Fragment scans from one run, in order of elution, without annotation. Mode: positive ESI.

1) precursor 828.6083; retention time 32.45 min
[117.087,32]; [127.110,22]
[171.140,68]; [172.139,24]
[284.303,25]; [304.211,24]
[369.371,34]; [370.377,22]
[812.545,31]; [828.605,1000]

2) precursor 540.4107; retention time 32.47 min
[111.043,66]; [117.108,40]
[299.356,62]; [327.205,135]
[371.357,42]; [521.427,71]
[523.394,72]; [537.616,1000]
[538.420,148]; [538.605,490]

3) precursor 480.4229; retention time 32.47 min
[133.083,498]; [271.258,519]
[283.179,899]; [283.268,410]
[329.312,954]; [426.329,318]
[439.129,1000]; [441.129,527]
[463.402,837]; [478.330,268]

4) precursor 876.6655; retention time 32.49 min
[313.316,201]; [337.742,198]
[341.334,195]; [358.335,186]
[369.368,223]; [471.109,1000]
[472.119,217]; [860.650,616]
[861.639,663]; [876.653,458]

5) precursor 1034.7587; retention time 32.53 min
[89.062,19]; [109.103,22]
[115.072,22]; [117.089,59]
[352.276,20]; [410.344,23]
[441.275,19]; [804.680,19]
[1018.745,31]; [1034.752,1000]

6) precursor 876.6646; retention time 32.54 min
[116.057,149]; [117.086,232]
[133.086,244]; [313.318,132]
[328.737,225]; [358.343,341]
[471.103,811]; [860.640,1000]
[861.639,640]; [876.661,495]

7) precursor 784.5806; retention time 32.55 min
[109.096,7]; [171.141,36]
[227.199,28]; [303.215,12]
[309.267,8]; [311.322,9]
[359.273,7]; [767.548,15]
[768.546,16]; [784.578,1000]

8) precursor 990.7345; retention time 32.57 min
[111.114,107]; [117.091,97]
[318.144,97]; [319.147,124]
[582.285,541]; [583.301,218]
[596.299,133]; [974.688,197]
[975.692,126]; [990.734,1000]

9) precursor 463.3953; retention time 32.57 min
[96.047,586]; [102.132,485]
[109.100,464]; [123.118,636]
[149.100,495]; [283.171,586]
[343.250,737]; [425.148,818]
[443.344,1000]; [461.324,687]

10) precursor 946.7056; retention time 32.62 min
[111.110,435]; [123.078,481]
[133.079,1000]; [294.088,454]
[331.315,417]; [434.299,463]
[680.466,398]; [763.268,389]
[930.686,972]; [931.697,657]

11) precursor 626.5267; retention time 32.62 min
[292.720,196]; [301.276,1000]
[302.280,255]; [359.317,199]
[404.129,137]; [415.261,151]
[435.366,109]; [609.494,260]
[624.457,152]; [626.519,522]

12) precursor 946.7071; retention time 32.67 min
[93.068,646]; [134.091,899]
[271.136,557]; [340.334,696]
[395.309,544]; [459.335,557]
[930.665,861]; [931.712,759]
[933.726,759]; [946.720,1000]

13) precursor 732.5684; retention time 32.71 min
[117.088,31]; [311.325,61]
[369.371,73]; [427.411,41]
[465.381,57]; [603.412,158]
[604.413,48]; [715.535,218]
[716.548,73]; [732.565,1000]

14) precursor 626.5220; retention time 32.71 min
[283.265,94]; [301.273,1000]
[302.277,149]; [311.294,67]
[319.283,173]; [359.317,223]
[417.347,85]; [609.495,185]
[624.495,80]; [626.521,470]

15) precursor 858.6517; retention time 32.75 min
[110.101,251]; [117.093,282]
[133.086,207]; [291.220,266]
[485.297,213]; [841.623,210]
[842.628,1000]; [843.605,323]
[844.649,379]; [858.660,878]

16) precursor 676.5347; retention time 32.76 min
[105.076,20]; [159.118,24]
[311.322,25]; [351.759,22]
[363.305,22]; [407.339,1000]
[408.339,327]; [409.348,21]
[424.358,36]; [661.467,22]

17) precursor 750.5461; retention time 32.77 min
[309.269,21]; [339.218,19]
[341.333,38]; [427.430,18]
[457.416,18]; [730.562,50]
[747.590,146]; [748.554,88]
[748.978,24]; [750.545,1000]

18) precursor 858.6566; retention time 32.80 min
[96.088,194]; [112.115,187]
[115.072,377]; [133.091,235]
[414.826,228]; [455.280,316]
[515.807,173]; [842.626,1000]
[843.640,898]; [844.621,255]

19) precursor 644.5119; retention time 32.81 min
[121.064,47]; [377.326,92]
[403.237,203]; [404.239,62]
[515.357,1000]; [516.362,333]
[517.363,48]; [627.481,420]
[628.486,181]; [644.508,969]

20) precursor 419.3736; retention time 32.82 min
[101.983,473]; [121.094,541]
[277.229,960]; [302.106,405]
[357.194,662]; [360.282,473]
[365.300,1000]; [366.315,541]
[400.267,500]; [416.327,581]

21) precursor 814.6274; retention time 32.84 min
[339.327,57]; [353.220,27]
[383.352,50]; [384.357,37]
[547.318,37]; [797.603,173]
[798.606,264]; [799.598,131]
[808.125,42]; [814.627,1000]

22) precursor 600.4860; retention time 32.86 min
[121.061,36]; [359.207,408]
[360.215,81]; [389.342,40]
[415.258,40]; [471.332,1000]
[472.333,240]; [583.452,216]
[584.459,66]; [600.486,249]

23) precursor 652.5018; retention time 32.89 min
[133.083,27]; [171.140,56]
[227.202,26]; [309.272,21]
[313.310,45]; [357.337,40]
[415.251,73]; [595.483,22]
[639.504,466]; [652.499,1000]

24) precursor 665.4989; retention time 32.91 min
[117.086,323]; [291.212,233]
[311.308,99]; [341.344,119]
[349.252,213]; [407.314,135]
[465.376,89]; [656.509,86]
[662.496,833]; [663.491,1000]

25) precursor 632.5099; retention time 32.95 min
[101.058,23]; [119.088,40]
[121.097,22]; [363.309,1000]
[364.314,257]; [365.338,22]
[630.395,25]

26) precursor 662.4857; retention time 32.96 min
[115.075,54]; [117.089,92]
[291.219,158]; [309.216,43]
[349.265,81]; [407.298,119]
[465.362,45]; [598.452,49]
[660.452,94]; [662.493,1000]

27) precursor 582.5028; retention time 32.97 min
[298.302,168]; [315.289,1000]
[316.286,246]; [371.224,399]
[449.369,163]; [562.333,271]
[565.464,703]; [566.465,214]
[580.338,590]; [580.561,232]

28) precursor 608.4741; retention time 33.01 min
[133.089,44]; [309.280,53]
[313.311,151]; [327.204,58]
[353.210,43]; [357.340,126]
[371.225,257]; [507.432,68]
[595.476,1000]; [608.473,782]

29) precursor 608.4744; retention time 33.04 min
[95.082,47]; [171.140,69]
[309.272,42]; [313.310,52]
[327.197,35]; [357.331,81]
[371.224,61]; [551.444,38]
[595.481,500]; [608.472,1000]

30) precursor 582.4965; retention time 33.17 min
[97.098,128]; [285.280,611]
[315.294,1000]; [316.301,122]
[329.308,338]; [371.231,131]
[373.335,340]; [431.366,146]
[565.469,519]; [566.457,239]

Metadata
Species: Bacteria (unidentified marine isolate)
Acquired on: micrOTOF-Q II
Preparation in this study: Cultures in A1 liquid medium extracted with ethyl acetate; reverse phase C18 LC-MS on micrOTOF-Q II, electrospray positive mode.
Medium: A1 liquid medium
Extract: ethyl acetate
Method: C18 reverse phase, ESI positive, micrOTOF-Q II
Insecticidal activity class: C
Material: bacterial culture extract
Study: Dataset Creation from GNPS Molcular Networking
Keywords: Marine, Bacteria
